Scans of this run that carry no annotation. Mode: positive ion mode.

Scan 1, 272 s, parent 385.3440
[59.062,2.21]
[88.115,2.16]
[105.066,3.38]
[135.118,2.34]
[145.102,4.32]
[159.118,5.17]
[181.100,3.09]
[187.144,2.36]
[199.148,2.43]
[213.157,2.51]
[303.145,2.00]
[344.348,7.73]
[367.342,29.83]
[385.345,100.00]

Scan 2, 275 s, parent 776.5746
[184.073,10.82]
[386.398,3.05]
[617.521,1.38]
[635.531,0.76]
[742.537,0.73]
[758.565,16.17]
[776.576,100.00]

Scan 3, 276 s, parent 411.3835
[55.057,5.29]
[57.072,4.19]
[59.061,3.65]
[88.115,10.99]
[109.100,57.71]
[127.108,11.22]
[132.136,5.46]
[169.031,4.12]
[267.267,6.29]
[351.187,5.93]
[393.367,28.49]
[393.386,4.71]
[393.396,15.59]
[411.379,100.00]

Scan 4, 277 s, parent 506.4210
[88.112,62.35]
[250.250,3.13]
[321.029,17.58]
[377.089,22.53]
[377.098,10.72]
[377.109,2.57]
[377.130,3.85]
[387.306,5.20]
[433.147,19.53]
[489.223,17.53]
[489.300,4.38]
[489.322,8.03]
[506.428,100.00]

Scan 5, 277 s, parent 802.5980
[184.074,10.26]
[412.413,1.10]
[643.526,2.46]
[643.554,1.09]
[661.521,1.05]
[768.577,1.32]
[784.580,23.08]
[802.590,100.00]

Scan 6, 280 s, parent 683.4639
[500.448,5.06]
[510.188,10.33]
[511.192,15.50]
[566.251,6.12]
[567.256,18.70]
[622.312,17.15]
[623.317,100.00]
[624.439,11.57]

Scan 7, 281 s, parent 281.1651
[122.032,6.04]
[149.022,49.15]
[150.027,79.74]
[151.028,100.00]
[205.082,5.21]
[206.091,6.98]
[207.090,18.71]
[281.164,23.82]

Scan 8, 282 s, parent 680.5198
[59.063,41.00]
[60.065,4.30]
[184.073,5.75]
[335.175,4.69]
[453.126,4.12]
[509.184,20.61]
[565.250,18.09]
[621.312,100.00]
[622.318,5.57]
[678.201,4.01]

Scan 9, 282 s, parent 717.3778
[97.076,24.84]
[184.075,8.97]
[519.503,2.45]
[537.548,1.00]
[555.501,2.03]
[558.468,3.31]
[575.464,1.03]
[621.299,2.68]
[659.267,3.32]
[699.519,5.98]
[699.553,5.69]
[717.381,100.00]

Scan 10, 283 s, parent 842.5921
[184.073,9.46]
[505.237,0.84]
[506.240,0.84]
[657.503,1.08]
[683.554,0.91]
[700.451,1.29]
[701.522,1.61]
[702.458,1.11]
[806.551,1.72]
[808.602,1.33]
[822.016,0.94]
[824.581,13.73]
[839.873,1.08]
[842.592,100.00]

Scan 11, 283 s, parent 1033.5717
[413.266,40.77]
[643.294,72.22]
[1033.573,100.00]

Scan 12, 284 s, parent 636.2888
[184.072,26.10]
[453.138,32.76]
[495.442,53.52]
[619.283,50.24]
[621.296,100.00]

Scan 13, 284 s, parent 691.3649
[69.048,0.83]
[71.062,12.87]
[184.073,6.13]
[301.137,2.55]
[413.262,10.58]
[621.304,1.00]
[691.359,100.00]

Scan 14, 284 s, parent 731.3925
[111.056,1.73]
[111.092,36.13]
[184.075,10.20]
[185.075,2.63]
[319.209,2.07]
[590.478,4.70]
[590.503,5.07]
[621.297,1.45]
[628.316,1.94]
[643.303,1.96]
[713.500,6.72]
[731.395,100.00]

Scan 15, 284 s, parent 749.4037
[87.057,10.36]
[128.115,2.15]
[129.101,46.28]
[129.138,6.00]
[184.073,44.86]
[185.070,3.57]
[185.082,2.65]
[495.335,3.82]
[497.365,2.02]
[621.324,2.25]
[643.295,12.51]
[708.238,3.37]
[731.539,11.18]
[749.406,100.00]

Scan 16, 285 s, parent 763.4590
[143.117,24.41]
[143.153,85.76]
[184.072,10.76]
[311.258,10.13]
[312.260,9.18]
[337.274,6.92]
[338.279,7.33]
[604.504,13.75]
[643.294,12.02]
[703.299,37.64]
[721.312,6.18]
[745.512,25.03]
[746.492,6.81]
[763.449,100.00]

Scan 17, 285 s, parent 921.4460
[301.141,17.16]
[643.293,100.00]
[921.444,62.55]

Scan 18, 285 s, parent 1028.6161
[565.249,5.93]
[621.311,100.00]
[638.337,44.87]
[1028.612,20.09]

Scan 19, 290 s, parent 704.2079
[184.074,8.69]
[223.063,7.14]
[355.071,13.34]
[356.078,9.72]
[357.066,15.36]
[371.102,14.17]
[372.104,6.98]
[373.100,18.42]
[431.089,16.61]
[445.125,7.37]
[447.115,19.97]
[644.292,11.36]
[669.179,15.23]
[704.213,100.00]

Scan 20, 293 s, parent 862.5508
[264.268,21.16]
[361.278,5.75]
[362.275,6.89]
[363.290,31.39]
[385.275,22.87]
[386.273,5.12]
[387.286,5.07]
[502.498,7.00]
[520.510,75.68]
[538.516,12.66]
[585.484,9.24]
[844.613,100.00]
[845.530,14.99]
[845.558,4.83]

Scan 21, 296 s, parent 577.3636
[121.033,8.56]
[151.038,6.37]
[167.030,7.10]
[197.042,13.34]
[197.051,7.28]
[252.269,12.35]
[256.085,10.38]
[264.267,83.01]
[274.090,99.46]
[292.102,45.04]
[292.117,11.82]
[413.276,12.30]
[520.508,100.00]
[538.517,56.59]

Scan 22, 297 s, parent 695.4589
[59.064,3.26]
[71.061,7.84]
[74.098,3.92]
[413.268,1.19]
[580.534,17.03]
[580.567,0.71]
[621.304,2.19]
[678.439,2.29]
[693.157,2.31]
[695.465,100.00]

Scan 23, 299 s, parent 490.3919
[100.114,100.00]
[149.021,7.83]
[407.237,6.48]
[473.325,20.93]

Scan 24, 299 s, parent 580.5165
[233.152,2.05]
[283.169,2.64]
[283.187,1.89]
[301.140,36.35]
[301.168,1.75]
[302.144,36.69]
[423.332,3.66]
[563.499,2.13]
[580.511,100.00]

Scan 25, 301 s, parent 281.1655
[122.030,5.14]
[149.023,73.49]
[150.026,79.74]
[151.028,100.00]
[205.088,4.32]
[206.089,4.77]
[207.092,21.98]
[281.163,21.77]

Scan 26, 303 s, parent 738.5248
[184.074,17.19]
[285.249,21.69]
[311.258,17.96]
[313.271,23.68]
[339.288,22.68]
[597.492,22.35]
[638.452,10.07]
[638.476,5.66]
[679.434,6.49]
[697.526,27.91]
[703.485,8.59]
[721.492,25.61]
[721.519,18.74]
[738.515,100.00]

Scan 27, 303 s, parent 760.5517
[184.072,13.22]
[575.505,3.10]
[601.519,41.99]
[619.487,6.54]
[619.524,7.12]
[702.505,77.49]
[742.540,42.68]
[760.544,100.00]

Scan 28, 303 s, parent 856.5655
[184.074,7.24]
[304.026,2.73]
[638.471,1.83]
[671.503,2.28]
[697.512,1.84]
[698.522,2.94]
[780.534,2.46]
[780.560,6.32]
[795.479,2.19]
[796.495,26.17]
[798.561,45.17]
[838.535,2.17]
[856.556,100.00]

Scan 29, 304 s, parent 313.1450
[91.054,67.04]
[149.023,100.00]
[205.083,37.65]
[212.134,5.96]
[281.252,6.33]
[296.220,7.58]
[313.144,48.02]

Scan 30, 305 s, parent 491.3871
[59.062,48.93]
[100.116,7.99]
[101.067,2.23]
[101.110,7.01]
[474.303,13.53]
[491.385,100.00]

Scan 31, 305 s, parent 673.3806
[184.067,19.61]
[185.072,4.37]
[394.308,25.52]
[548.002,7.52]
[656.451,24.68]
[673.379,100.00]

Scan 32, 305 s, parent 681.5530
[184.072,13.39]
[185.077,10.40]
[186.073,7.62]
[468.479,4.19]
[474.473,5.01]
[492.480,5.37]
[498.488,39.73]
[509.180,9.99]
[621.309,24.04]
[621.334,7.71]
[622.481,100.00]
[639.311,4.28]
[664.459,6.55]

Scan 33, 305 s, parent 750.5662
[146.983,0.78]
[184.072,11.61]
[496.336,3.17]
[545.451,0.70]
[567.446,6.34]
[609.512,0.89]
[691.429,6.95]
[692.531,0.95]
[748.144,0.69]
[748.179,0.64]
[750.561,100.00]

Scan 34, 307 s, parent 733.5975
[184.073,24.73]
[675.542,100.00]
[733.595,22.17]

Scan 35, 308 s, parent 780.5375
[184.074,10.39]
[264.268,6.39]
[502.503,3.07]
[520.508,7.85]
[537.338,1.54]
[639.490,4.40]
[679.515,2.18]
[682.565,35.72]
[698.528,3.15]
[700.577,10.40]
[762.515,1.74]
[780.539,100.00]

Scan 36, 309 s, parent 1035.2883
[638.444,9.88]
[643.283,3.31]
[644.318,9.93]
[678.518,13.59]
[680.514,3.40]
[696.016,13.76]
[700.512,10.35]
[857.423,3.82]
[975.414,12.22]
[1035.292,100.00]

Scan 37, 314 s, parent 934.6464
[415.175,3.35]
[471.236,3.72]
[527.301,7.29]
[563.229,1.86]
[581.240,3.49]
[619.293,2.47]
[637.301,6.92]
[675.355,3.63]
[693.368,10.36]
[731.417,6.32]
[749.427,16.64]
[787.484,1.82]
[805.487,4.79]
[934.635,100.00]

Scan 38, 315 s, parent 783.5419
[339.297,2.19]
[393.300,1.26]
[413.262,1.26]
[598.499,2.01]
[624.507,1.17]
[642.473,1.02]
[642.518,19.31]
[664.474,3.45]
[723.503,1.91]
[723.545,13.62]
[724.482,2.10]
[725.559,1.17]
[765.521,4.33]
[783.538,100.00]

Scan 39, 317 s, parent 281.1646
[121.031,5.93]
[149.023,59.03]
[150.027,89.70]
[151.028,100.00]
[206.090,6.04]
[207.090,19.60]
[281.167,27.91]

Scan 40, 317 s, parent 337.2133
[59.063,100.00]
[337.212,55.66]

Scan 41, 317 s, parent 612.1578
[207.030,21.59]
[223.064,29.52]
[265.030,4.17]
[267.004,20.10]
[281.054,100.00]
[297.083,60.45]
[299.074,7.59]
[355.071,73.19]
[371.091,8.02]
[371.112,7.40]
[373.067,6.19]
[595.134,42.85]
[612.159,68.02]

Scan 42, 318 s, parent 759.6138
[184.074,17.96]
[574.494,14.99]
[600.504,5.00]
[618.524,16.49]
[699.546,11.99]
[701.560,100.00]
[759.611,12.37]

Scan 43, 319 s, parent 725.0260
[184.073,21.43]
[540.466,23.91]
[541.473,52.15]
[541.506,9.57]
[549.496,7.23]
[640.453,20.82]
[664.481,43.36]
[664.511,7.95]
[665.471,47.74]
[666.468,13.28]
[667.423,10.62]
[699.535,34.01]
[704.522,100.00]
[720.700,8.28]

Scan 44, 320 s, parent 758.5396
[184.067,1.21]
[279.160,0.87]
[313.269,1.11]
[339.296,1.83]
[363.292,5.97]
[504.292,1.25]
[573.488,14.82]
[599.474,1.62]
[617.517,19.76]
[699.544,1.65]
[700.529,3.27]
[740.516,2.74]
[740.546,1.99]
[758.529,100.00]

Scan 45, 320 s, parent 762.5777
[184.072,13.61]
[704.522,100.00]
[762.575,26.95]

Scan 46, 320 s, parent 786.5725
[184.072,12.79]
[627.530,7.00]
[645.544,18.20]
[728.523,100.00]
[786.566,88.62]

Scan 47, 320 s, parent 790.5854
[184.071,4.86]
[311.259,6.24]
[337.273,87.05]
[339.289,100.00]
[365.304,7.64]
[601.515,4.81]
[755.529,12.96]
[773.529,50.21]

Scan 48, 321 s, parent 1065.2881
[516.480,4.15]
[640.457,11.41]
[640.480,8.79]
[641.482,4.01]
[699.499,6.45]
[699.537,79.93]
[700.528,37.72]
[700.574,6.77]
[723.564,4.59]
[726.501,66.50]
[727.493,7.23]
[727.520,27.93]
[1061.865,3.57]
[1065.285,100.00]

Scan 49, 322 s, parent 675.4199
[184.073,34.94]
[534.439,1.84]
[675.424,100.00]

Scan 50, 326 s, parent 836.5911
[184.071,6.55]
[494.494,7.45]
[512.504,14.54]
[576.508,4.70]
[649.515,12.08]
[650.521,16.80]
[651.524,100.00]
[778.536,48.37]

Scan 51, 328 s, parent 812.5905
[184.073,11.27]
[627.523,19.60]
[754.540,100.00]

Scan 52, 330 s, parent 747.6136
[184.073,46.26]
[301.147,8.34]
[575.504,70.02]
[689.560,100.00]
[693.461,5.36]
[730.518,5.00]

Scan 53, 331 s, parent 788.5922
[184.073,13.13]
[730.538,100.00]
[788.590,23.96]

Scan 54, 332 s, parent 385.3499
[69.076,8.91]
[123.118,6.93]
[145.100,10.75]
[159.112,6.76]
[173.131,10.57]
[213.158,14.99]
[227.181,14.12]
[231.176,14.93]
[255.212,7.13]
[259.249,12.94]
[293.179,37.67]
[294.181,20.45]
[367.334,57.42]
[385.346,100.00]

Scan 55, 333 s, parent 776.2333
[184.073,19.51]
[281.052,9.90]
[341.016,9.56]
[355.070,26.98]
[371.103,30.57]
[429.088,12.76]
[445.121,18.62]
[503.111,12.16]
[593.453,12.39]
[717.454,11.91]
[718.533,67.02]
[730.540,31.74]
[741.192,9.66]
[776.234,100.00]

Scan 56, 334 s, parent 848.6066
[184.072,32.14]
[250.256,29.16]
[363.286,12.82]
[457.200,16.99]
[488.491,15.58]
[506.493,74.21]
[524.503,26.71]
[625.538,16.83]
[649.522,14.87]
[730.510,14.29]
[730.547,66.17]
[761.435,46.07]
[790.573,13.25]
[830.603,100.00]

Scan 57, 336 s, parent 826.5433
[184.072,4.00]
[621.496,0.54]
[625.523,0.61]
[627.541,0.62]
[643.471,12.01]
[767.463,11.33]
[768.546,1.00]
[808.584,6.23]
[823.905,0.52]
[826.546,100.00]

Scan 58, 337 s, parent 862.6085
[184.073,9.53]
[602.523,12.00]
[804.556,100.00]
[862.609,42.33]

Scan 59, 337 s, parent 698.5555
[262.252,33.57]
[500.483,11.60]
[518.492,44.02]
[536.502,6.94]
[680.543,100.00]
[698.551,60.01]

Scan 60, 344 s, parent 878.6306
[313.274,5.59]
[601.520,100.00]
[861.552,15.83]

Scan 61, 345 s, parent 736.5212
[184.075,3.77]
[551.505,78.22]
[595.473,30.13]
[736.516,100.00]

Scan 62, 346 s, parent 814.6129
[184.072,11.02]
[756.553,100.00]
[814.603,27.59]

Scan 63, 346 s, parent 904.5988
[627.534,100.00]
[887.566,14.69]
[904.595,17.46]

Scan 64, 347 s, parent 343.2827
[86.095,4.13]
[125.002,15.08]
[184.071,74.22]
[264.267,100.00]
[265.279,13.05]
[343.283,35.01]

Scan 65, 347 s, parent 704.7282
[125.000,9.79]
[184.073,100.00]
[184.963,4.47]
[185.075,44.83]
[686.568,20.19]
[702.332,8.83]

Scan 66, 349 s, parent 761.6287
[184.073,21.24]
[576.509,6.63]
[703.576,100.00]
[761.628,16.24]

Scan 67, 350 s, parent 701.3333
[184.072,27.88]
[285.247,4.38]
[521.514,10.26]
[539.520,6.82]
[539.548,4.01]
[559.462,8.58]
[560.475,100.00]

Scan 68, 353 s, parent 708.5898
[125.000,4.64]
[184.073,100.00]
[185.076,48.99]
[186.077,24.18]
[706.282,6.78]

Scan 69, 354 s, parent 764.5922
[184.073,15.19]
[579.526,9.30]
[623.502,10.52]
[706.539,100.00]

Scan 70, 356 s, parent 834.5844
[184.073,12.24]
[185.076,0.82]
[207.997,0.81]
[222.089,0.91]
[262.050,2.04]
[563.358,3.55]
[647.456,3.19]
[649.520,9.97]
[675.447,1.01]
[676.457,1.90]
[733.551,4.21]
[734.564,0.96]
[776.586,2.34]
[834.582,100.00]

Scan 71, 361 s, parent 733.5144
[124.999,9.25]
[184.073,100.00]
[185.075,44.01]
[731.219,15.11]

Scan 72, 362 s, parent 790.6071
[184.073,13.46]
[369.352,4.05]
[732.554,100.00]
[790.608,18.44]

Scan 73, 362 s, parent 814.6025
[184.071,5.56]
[342.306,4.86]
[627.538,14.23]
[628.540,18.29]
[629.539,100.00]
[673.528,4.69]
[756.557,31.07]

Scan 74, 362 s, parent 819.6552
[184.071,10.51]
[732.554,100.00]

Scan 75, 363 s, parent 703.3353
[184.073,100.00]
[561.490,5.71]
[562.490,48.41]

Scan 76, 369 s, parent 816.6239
[184.072,12.21]
[758.570,100.00]
[816.620,26.49]

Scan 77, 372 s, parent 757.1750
[184.073,100.00]
[185.077,10.14]
[721.464,5.72]
[732.555,17.44]
[733.551,16.87]
[733.580,4.94]
[754.537,20.38]
[755.543,26.05]

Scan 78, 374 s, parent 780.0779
[146.982,9.53]
[184.074,26.45]
[575.501,18.74]
[591.541,19.87]
[597.486,91.51]
[721.477,100.00]
[734.550,4.66]
[758.569,43.81]
[759.584,7.75]

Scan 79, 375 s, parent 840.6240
[184.072,11.43]
[654.555,5.74]
[655.557,32.31]
[699.535,64.33]
[782.566,100.00]

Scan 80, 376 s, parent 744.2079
[125.000,6.20]
[184.072,88.13]
[185.078,6.62]
[311.251,11.69]
[339.283,5.81]
[575.497,25.19]
[575.523,9.09]
[600.522,6.19]
[601.500,18.57]
[601.530,10.84]
[602.502,39.39]
[602.527,37.17]
[603.512,100.00]
[603.542,6.98]

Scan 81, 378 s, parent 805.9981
[184.075,30.10]
[185.074,4.30]
[623.505,13.48]
[649.521,14.31]
[746.554,6.79]
[747.497,15.93]
[747.573,100.00]
[748.582,4.64]
[785.586,11.76]
[786.603,4.89]

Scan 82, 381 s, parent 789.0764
[184.072,78.70]
[185.077,35.25]
[186.077,24.57]
[187.079,6.55]
[603.535,100.00]
[604.536,90.74]
[649.518,90.74]
[650.514,8.33]
[747.573,7.14]
[768.536,6.04]
[768.585,6.34]
[769.587,6.94]
[786.580,18.47]
[789.067,9.33]

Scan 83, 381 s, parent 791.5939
[649.519,18.60]
[650.521,100.00]

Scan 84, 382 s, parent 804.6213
[184.072,16.86]
[649.518,7.85]
[746.569,100.00]
[804.612,62.99]

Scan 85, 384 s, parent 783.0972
[184.073,100.00]
[185.078,6.58]
[772.596,4.34]

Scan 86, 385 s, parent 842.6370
[184.073,10.77]
[784.586,100.00]
[842.635,21.00]

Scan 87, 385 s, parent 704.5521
[184.072,12.43]
[524.530,4.03]
[542.543,5.89]
[563.503,100.00]

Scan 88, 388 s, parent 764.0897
[578.531,4.26]
[579.534,100.00]
[623.502,45.02]

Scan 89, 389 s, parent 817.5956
[184.072,4.20]
[630.556,4.42]
[632.562,15.55]
[675.538,6.33]
[676.540,100.00]
[734.569,36.17]

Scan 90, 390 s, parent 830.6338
[184.073,18.44]
[602.526,7.31]
[772.588,100.00]

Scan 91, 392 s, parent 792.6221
[184.073,14.48]
[607.555,20.51]
[651.535,100.00]
[734.570,58.02]

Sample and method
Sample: run type: pooled QC; method: positive mode QTOF lipidomics
Dataset: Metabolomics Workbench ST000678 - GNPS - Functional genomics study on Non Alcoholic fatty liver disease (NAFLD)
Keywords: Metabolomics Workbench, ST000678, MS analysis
